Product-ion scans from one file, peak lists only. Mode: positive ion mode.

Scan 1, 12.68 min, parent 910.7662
vs (> 70 %) | 874.1446, 779.2150, 842.3220, 364.9984, 151.0431, 135.9982, 244.0853

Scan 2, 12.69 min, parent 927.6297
vs (> 70 %) | 927.6235
w (≤ 10 %) | 555.4788, 620.3810, 87.9475, 520.0771, 188.9513

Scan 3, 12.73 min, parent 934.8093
vs (> 70 %) | 603.5376
s (30–70 %) | 601.5124, 700.0632, 409.9292, 303.3675, 85.9014, 126.1200, 176.1564, 147.8492, 207.2004, 76.1057

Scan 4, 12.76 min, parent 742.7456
vs (> 70 %) | 528.7783, 546.7880
s (30–70 %) | 510.7654
w (≤ 10 %) | 613.6488, 295.2149, 59.0495, 476.1456

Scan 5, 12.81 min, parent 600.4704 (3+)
vs (> 70 %) | 404.8477
s (30–70 %) | 386.8367, 415.2540
m (10–30 %) | 133.0862, 177.1120
w (≤ 10 %) | 600.4690, 284.8889, 382.8666, 1138.5221, 710.4667, 702.2761, 510.6135, 273.0227, 164.9312, 182.4973, 162.5557

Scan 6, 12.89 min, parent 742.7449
vs (> 70 %) | 528.7809
s (30–70 %) | 546.7869, 510.7652
w (≤ 10 %) | 147.0898

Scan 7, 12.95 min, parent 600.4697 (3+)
vs (> 70 %) | 404.8474
s (30–70 %) | 386.8373, 415.2540
m (10–30 %) | 133.0858, 600.4714
w (≤ 10 %) | 284.8900, 177.1123, 164.9302, 327.2017, 1028.5642, 562.2030, 371.2291, 649.9560, 382.8737, 354.2151, 264.5569, 336.3426, 371.7972, 214.5964, 212.1665, 136.4491, 131.9509

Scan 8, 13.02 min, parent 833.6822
vs (> 70 %) | 167.0703
m (10–30 %) | 565.0692, 212.2176, 267.9559

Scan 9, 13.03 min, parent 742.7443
vs (> 70 %) | 528.7781, 546.7905
s (30–70 %) | 510.7680
w (≤ 10 %) | 96.0893, 87.9558, 213.2579, 151.9893, 108.1067, 151.1024

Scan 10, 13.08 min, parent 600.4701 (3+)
vs (> 70 %) | 404.8475
s (30–70 %) | 386.8385, 415.2540
m (10–30 %) | 133.0855, 600.4707, 177.1120
w (≤ 10 %) | 284.8889, 164.9303, 371.2289, 467.2061, 1368.2550, 928.2213, 368.8263, 645.8569, 221.1387, 847.4880, 384.1392, 336.4761, 502.8272, 380.2373, 302.9599, 322.1373, 163.3504, 146.4616

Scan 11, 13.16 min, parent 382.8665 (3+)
vs (> 70 %) | 284.8890
s (30–70 %) | 164.9302, 266.8784
m (10–30 %) | 262.9072
w (≤ 10 %) | 142.9483, 244.8966, 364.8550, 346.8456, 382.8654

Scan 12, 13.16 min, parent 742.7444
vs (> 70 %) | 528.7791, 546.7883
s (30–70 %) | 510.7659
m (10–30 %) | 59.0496
w (≤ 10 %) | 81.9727, 561.5849, 106.1222, 82.8693, 78.8996

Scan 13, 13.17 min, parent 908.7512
vs (> 70 %) | 420.3776, 685.8956, 831.0549, 689.9808, 130.0342
s (30–70 %) | 91.9677

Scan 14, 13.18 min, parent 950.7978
vs (> 70 %) | 88.1122
w (≤ 10 %) | 429.2839, 219.8220, 538.1839, 526.9735, 264.9492

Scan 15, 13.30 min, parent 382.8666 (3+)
vs (> 70 %) | 284.8890
s (30–70 %) | 164.9301, 266.8784
m (10–30 %) | 262.9070
w (≤ 10 %) | 142.9480, 364.8548, 244.8966, 346.8445, 382.8648, 91.3742

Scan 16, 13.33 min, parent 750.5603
vs (> 70 %) | 88.1122
w (≤ 10 %) | 59.0493, 626.1788, 595.1655, 207.7988, 271.9918, 321.1580, 129.9143, 95.9135, 57.9377

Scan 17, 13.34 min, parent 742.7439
vs (> 70 %) | 528.7800, 546.7905
m (10–30 %) | 510.7635, 408.8141, 554.4600, 542.1443, 213.9166, 390.7549, 377.1622
w (≤ 10 %) | 59.0494

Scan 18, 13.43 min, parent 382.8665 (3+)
vs (> 70 %) | 284.8890
s (30–70 %) | 164.9301, 266.8784
m (10–30 %) | 262.9068
w (≤ 10 %) | 142.9481, 244.8968, 364.8563, 346.8454, 382.8659

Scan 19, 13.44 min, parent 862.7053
vs (> 70 %) | 88.1123
s (30–70 %) | 196.0971
m (10–30 %) | 862.6977, 772.3976, 543.3574, 666.7500, 542.8650, 543.8854, 532.7459
w (≤ 10 %) | 572.1171, 236.1293, 237.7657, 69.0555

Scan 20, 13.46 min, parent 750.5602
vs (> 70 %) | 88.1122
w (≤ 10 %) | 628.0242, 461.4161, 163.1646, 328.7871, 88.9881, 168.9780, 61.0242, 84.9159

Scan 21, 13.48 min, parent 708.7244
vs (> 70 %) | 690.7147
w (≤ 10 %) | 340.3585, 322.3492, 692.9902, 551.3276, 189.8367, 312.3230, 182.9588, 57.9426, 66.9100

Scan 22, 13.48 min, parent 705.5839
vs (> 70 %) | 705.5823
w (≤ 10 %) | 59.0496, 429.0034, 284.8747, 87.9477, 203.1598

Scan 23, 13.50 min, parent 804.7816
vs (> 70 %) | 522.5261
m (10–30 %) | 284.2951, 540.5330, 707.8492, 201.0916, 360.6919

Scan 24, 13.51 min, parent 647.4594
vs (> 70 %) | 647.4595
w (≤ 10 %) | 441.2906, 224.0797, 99.9410, 173.0531, 313.9731

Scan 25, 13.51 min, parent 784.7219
vs (> 70 %) | 102.1278
w (≤ 10 %) | 550.1641, 376.7520, 166.9758, 778.8883, 195.1166, 547.3845, 190.9032, 94.1295, 301.2861, 275.1143, 135.0514

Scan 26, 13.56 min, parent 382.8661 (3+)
vs (> 70 %) | 284.8888
s (30–70 %) | 164.9301, 266.8783
m (10–30 %) | 262.9071
w (≤ 10 %) | 142.9482, 244.8969, 364.8558, 346.8438, 91.3669, 382.8639

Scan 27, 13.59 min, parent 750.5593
vs (> 70 %) | 88.1122
w (≤ 10 %) | 633.6575, 542.6000, 346.8494, 358.3946, 140.1141, 232.9690, 61.9201, 56.0157

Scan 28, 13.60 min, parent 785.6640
vs (> 70 %) | 785.6632
m (10–30 %) | 102.1280
w (≤ 10 %) | 184.0733, 737.3136, 508.3157, 376.9722, 240.9835, 230.0723, 663.7018, 139.0774, 126.8861, 58.9799

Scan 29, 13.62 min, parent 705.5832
vs (> 70 %) | 705.5828
w (≤ 10 %) | 328.9620, 107.1384, 410.8741, 300.7391, 129.1106

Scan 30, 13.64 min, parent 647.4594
vs (> 70 %) | 647.4594
w (≤ 10 %) | 441.2919, 201.0765, 198.0824

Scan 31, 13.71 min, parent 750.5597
vs (> 70 %) | 88.1122
w (≤ 10 %) | 209.0565, 134.8827, 162.9082, 312.2926, 95.0409, 381.7900, 65.0280, 121.0903

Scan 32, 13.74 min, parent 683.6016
vs (> 70 %) | 143.0163
m (10–30 %) | 89.0055, 55.0182, 115.0215
w (≤ 10 %) | 338.3672, 338.7543, 103.0762

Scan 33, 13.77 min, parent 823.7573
vs (> 70 %) | 91.3744
m (10–30 %) | 159.5570, 556.8070, 370.6377, 94.4795, 120.7060, 58.8494, 65.3193, 69.8102, 69.5893, 70.8906

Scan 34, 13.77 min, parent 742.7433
vs (> 70 %) | 528.7801
s (30–70 %) | 546.7850, 510.7654
m (10–30 %) | 452.5222
w (≤ 10 %) | 254.9910, 494.5178, 102.8739, 156.8183, 183.1796, 181.0406

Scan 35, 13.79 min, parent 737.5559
vs (> 70 %) | 737.5535
w (≤ 10 %) | 515.6959, 74.0965, 669.8554

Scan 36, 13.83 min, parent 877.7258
vs (> 70 %) | 877.7272
m (10–30 %) | 74.0966, 809.4882
w (≤ 10 %) | 334.1256

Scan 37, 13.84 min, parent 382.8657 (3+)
vs (> 70 %) | 284.8890
s (30–70 %) | 164.9301, 266.8783
m (10–30 %) | 262.9070
w (≤ 10 %) | 142.9481, 244.8963, 364.8566, 346.8452, 91.3670

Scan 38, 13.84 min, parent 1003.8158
vs (> 70 %) | 1003.8181
m (10–30 %) | 91.3670
w (≤ 10 %) | 128.0792, 657.0443, 108.7826, 78.7258, 71.2457

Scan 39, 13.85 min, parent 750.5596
vs (> 70 %) | 88.1122
w (≤ 10 %) | 669.8682, 656.8004, 191.0189, 253.9803, 98.1256, 227.7821

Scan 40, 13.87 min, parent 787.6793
vs (> 70 %) | 787.6829
m (10–30 %) | 184.0731
w (≤ 10 %) | 555.1872, 112.1247, 673.8703, 135.0557, 505.7704, 243.7385

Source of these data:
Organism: Homo sapiens
MS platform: Thermo Q Exactive Orbitrap
Study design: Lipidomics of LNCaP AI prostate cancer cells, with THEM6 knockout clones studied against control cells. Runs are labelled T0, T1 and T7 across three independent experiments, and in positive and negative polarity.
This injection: method: positive polarity, reversed-phase C18; extract: butanol-methanol (1:1); material: LNCaP AI cells; strain: LNCaP AI; chromatography: Reversed phase; Acquity CSH C18 (100 x 2.1mm, 1.7um)
Study: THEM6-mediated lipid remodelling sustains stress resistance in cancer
